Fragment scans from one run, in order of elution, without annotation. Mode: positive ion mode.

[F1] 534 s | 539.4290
99.0441;7  211.1355;4  229.1456;5
270.2718;6  281.2954;8  282.2803;6
326.2550;5  357.0809;6  459.1505;5
539.4276;100

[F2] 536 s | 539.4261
112.1248;5  152.1547;6  168.0407;5
175.1013;4  191.0262;5  239.1691;4
282.2791;10  375.3627;4  537.5251;16
539.4263;100

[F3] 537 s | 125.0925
124.0415;2  124.0865;100  125.0311;2
125.0884;18

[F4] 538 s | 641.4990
118.0963;11  157.1258;16  175.1383;18
219.1585;11  233.1729;29  251.0573;20
339.2856;14  349.2344;14  483.3742;14
641.5018;100

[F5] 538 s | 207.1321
165.1147;100  166.1042;41  167.0993;15
192.1124;12

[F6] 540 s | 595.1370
91.0576;64  149.0431;41  167.0551;100
225.0422;31  359.0273;40  418.9976;45
475.0057;61  476.0064;56  476.9976;29
493.0145;56

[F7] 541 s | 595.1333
167.0555;81  360.0362;22  400.9800;23
418.9882;28  419.9904;18  475.0001;100
476.0043;34  476.9982;24  494.0122;20
563.0756;31

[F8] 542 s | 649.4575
141.0971;15  211.0959;11  372.1610;13
446.2911;12  469.2893;14  483.3522;12
632.6361;11  647.4576;11  647.9374;11
649.4581;100

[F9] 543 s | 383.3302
117.0895;11  157.1012;7  215.1474;7
245.2355;6  336.8909;6  356.9672;4
365.3138;5  366.2401;7  381.2094;6
383.3323;100

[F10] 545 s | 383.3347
117.0477;17  177.0909;13  212.0318;12
225.1647;17  229.1535;26  231.1555;16
315.2776;17  323.1565;17  357.1164;14
383.3292;100

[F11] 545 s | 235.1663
86.0938;100  148.0118;13  175.0785;24
179.1672;18

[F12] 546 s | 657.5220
117.0943;29  177.1121;19  221.1445;14
319.2285;15  355.2799;15  355.3240;12
399.2006;18  654.5812;15  655.5288;16
657.5211;100

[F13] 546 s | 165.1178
120.0816;16  124.0534;13  124.0868;100
124.1453;7  148.0895;9

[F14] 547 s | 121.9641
121.9660;39  122.0730;70  122.0945;100

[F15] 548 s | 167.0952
124.0850;82  125.0716;18  125.0980;11
150.0625;12  151.0152;9  167.0954;100

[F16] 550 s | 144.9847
102.0726;7  103.0497;6  104.0462;16
121.9658;72  131.9629;9  144.9812;100

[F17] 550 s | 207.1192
146.0533;7  149.0851;10  165.0778;6
165.1148;33  166.0976;32  207.1227;100

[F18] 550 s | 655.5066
85.1011;8  86.0570;10  117.0899;19
169.0342;10  175.1312;16  212.0403;11
213.1065;11  223.0127;12  636.5400;10
655.5063;100

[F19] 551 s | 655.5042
175.1405;10  267.1177;9  283.2977;18
285.1221;11  313.2742;14  329.1401;10
411.3619;16  430.3072;13  553.0021;9
655.5098;100

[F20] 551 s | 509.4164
133.0880;8  139.1416;8  239.1287;7
253.2626;6  340.1798;7  357.9627;6
485.8362;9  507.4041;13  507.4410;8
509.4175;100

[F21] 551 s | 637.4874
123.0808;25  176.1130;18  183.1191;16
219.1308;16  283.2655;15  410.8962;16
411.3609;100  412.3663;34  471.0850;16
635.3270;16

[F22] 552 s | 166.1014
124.0858;100  151.0052;14

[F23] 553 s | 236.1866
86.0960;100  87.0985;30  217.0486;14
219.1245;16

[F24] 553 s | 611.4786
165.0982;18  283.2982;16  301.1331;13
326.2792;14  451.2858;14  455.2509;15
473.1617;16  497.3921;15  609.3379;15
611.4808;100

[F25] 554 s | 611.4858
207.1782;7  282.2794;7  284.3198;7
327.2550;8  442.8639;7  467.2003;7
563.5567;10  609.3355;11  609.5588;9
611.4883;100

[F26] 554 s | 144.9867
104.0446;9  121.9674;15  122.9697;11
144.9830;100

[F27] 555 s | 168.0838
109.0063;100  125.0833;52  151.0491;49
151.1420;43  152.0034;57  168.0854;60

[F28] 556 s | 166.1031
124.0865;100  125.0713;19  125.0839;21
151.0103;6

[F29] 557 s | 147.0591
103.0481;15  104.0448;35  106.0506;9
120.0787;9  122.9717;8  123.9634;100
130.0235;14

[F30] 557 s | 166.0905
85.0444;26  107.0621;19  120.0863;13
124.0872;100  151.0105;8

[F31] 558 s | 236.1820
86.0999;86  87.9795;28  148.0103;17
191.0191;17  219.1777;18  236.1801;100

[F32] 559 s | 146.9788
104.0459;29  105.9533;4  121.9652;14
123.9632;45  129.0290;13  133.9625;7
146.9812;100

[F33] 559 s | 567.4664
119.0866;65  223.2070;69  282.2707;45
299.3009;100  310.3074;42  401.2632;58
449.4258;48  564.6367;66  565.3464;33
565.5673;61

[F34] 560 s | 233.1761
86.0952;90  104.9991;49  124.0857;61
147.0148;100  148.0182;32  153.0843;14
173.0270;59  174.0566;65  176.1113;83
190.9046;57

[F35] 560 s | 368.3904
194.0661;53  327.0461;64  348.2310;100
349.2642;21  351.2277;71  366.2560;59

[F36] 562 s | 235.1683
86.0963;100  87.0944;28  176.0790;12
192.9009;22

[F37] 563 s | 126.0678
85.0279;6  126.0649;100

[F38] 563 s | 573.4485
233.0253;20  233.1098;88  234.1181;29
241.1397;23  257.9131;19  263.1609;18
315.1821;21  325.3492;18  359.9564;20
573.4459;100

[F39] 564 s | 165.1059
124.0848;100  124.1239;4  148.0873;17

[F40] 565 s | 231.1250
148.0857;45  173.0747;24  190.1013;15
215.0424;54  231.1251;100

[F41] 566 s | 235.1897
86.0957;100  98.0519;7  148.0097;14
168.1059;4  191.1062;12  194.0920;9

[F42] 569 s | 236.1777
86.0966;100  87.0986;46  108.9979;12
169.0392;50

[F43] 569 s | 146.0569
103.9482;3  104.0442;62  105.9519;12
121.9649;100  123.9643;75

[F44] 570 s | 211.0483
152.0071;43  153.1292;25  168.0752;100
193.0568;9  195.0177;16  211.0515;16

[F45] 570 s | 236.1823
86.0939;75  214.0396;7  236.1810;100

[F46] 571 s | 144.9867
103.9559;7  104.0420;25  104.8929;2
121.9664;100  122.0257;4  122.0466;6
131.9592;13

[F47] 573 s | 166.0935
124.0868;100  125.0789;24

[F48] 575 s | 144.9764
103.0500;7  103.9567;17  104.0451;26
121.9662;100  131.9612;10

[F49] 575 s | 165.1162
124.0874;100  148.0823;19

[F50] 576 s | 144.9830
85.0387;6  103.9560;7  104.0459;20
117.9773;9  121.9656;73  131.9675;4
144.9814;100

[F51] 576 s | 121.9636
121.0750;46  121.9636;100  122.0780;69

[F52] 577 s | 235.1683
86.0948;100  147.0131;25  176.0801;34
189.1107;34  190.0239;26  190.1008;18

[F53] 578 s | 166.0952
95.0843;2  124.0864;23  148.0923;6
149.0918;7  166.0970;100

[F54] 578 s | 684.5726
115.0710;39  175.1363;100  185.1113;63
240.1851;46  273.1775;37  353.2557;35
429.2815;52  457.2180;59  464.3621;40
503.3250;53

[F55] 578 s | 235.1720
86.0956;100  105.0028;34  168.0339;57
177.0723;25  190.0212;37  194.1122;21

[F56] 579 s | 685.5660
99.0784;20  157.1226;26  275.1666;20
279.1884;19  412.3722;14  459.2686;16
481.4216;17  584.3356;18  683.5432;28
685.5697;100

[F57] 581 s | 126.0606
108.0636;100  110.0926;36

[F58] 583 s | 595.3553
308.3109;15  363.2201;13  467.1884;9
537.3917;100  538.4066;39  538.5439;10
539.4047;16  541.2120;7  593.3809;11

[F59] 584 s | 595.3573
147.1135;10  152.0828;12  250.2510;11
266.2571;8  359.0796;8  537.4004;100
538.4021;26  539.4064;12  592.5654;8
593.5855;10

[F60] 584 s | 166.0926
83.0585;12  124.0880;100  125.0683;58
148.0843;14

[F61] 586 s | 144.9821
103.9490;7  104.0390;11  121.9658;100
131.9662;8  144.9810;80

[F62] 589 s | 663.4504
327.0738;25  383.1440;46  439.2033;47
495.2675;87  496.2682;26  551.3384;43
552.3339;19  607.3969;29  608.3915;22
663.4475;100

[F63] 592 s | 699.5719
117.0919;9  233.1693;10  265.1390;7
282.2689;6  283.2625;6  354.3735;7
384.9501;6  679.4708;12  697.5288;5
699.5789;100

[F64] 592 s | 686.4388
101.0934;4  115.0764;8  117.0171;4
233.1758;3  309.1516;3  594.3186;2
630.5527;4  668.3089;3  684.9106;7
686.4391;100

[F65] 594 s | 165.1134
106.0261;17  124.0869;58  165.1174;100

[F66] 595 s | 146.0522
103.0510;10  104.0450;10  121.9657;100
123.9608;5  146.0551;7

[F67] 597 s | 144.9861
103.9508;2  104.0441;13  121.9669;100
122.0242;5  131.9634;11

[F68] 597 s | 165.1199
124.0350;63  124.0858;100  147.0922;39
148.0856;69

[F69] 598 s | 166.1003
124.0851;62  125.0791;98  148.0859;100

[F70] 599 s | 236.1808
86.0945;100  87.0957;14  147.0128;25
168.0343;11  177.0719;18  190.0222;20
191.0071;7  196.9474;11  236.1840;82

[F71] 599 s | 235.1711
86.0962;100  147.0116;36  151.1068;45
176.0287;37  191.0086;28  233.1749;52

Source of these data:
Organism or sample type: Homo sapiens
MS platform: maXis
Preparation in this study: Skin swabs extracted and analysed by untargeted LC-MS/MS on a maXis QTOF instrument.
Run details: material: skin swab; clinical group: psoriasis
Project: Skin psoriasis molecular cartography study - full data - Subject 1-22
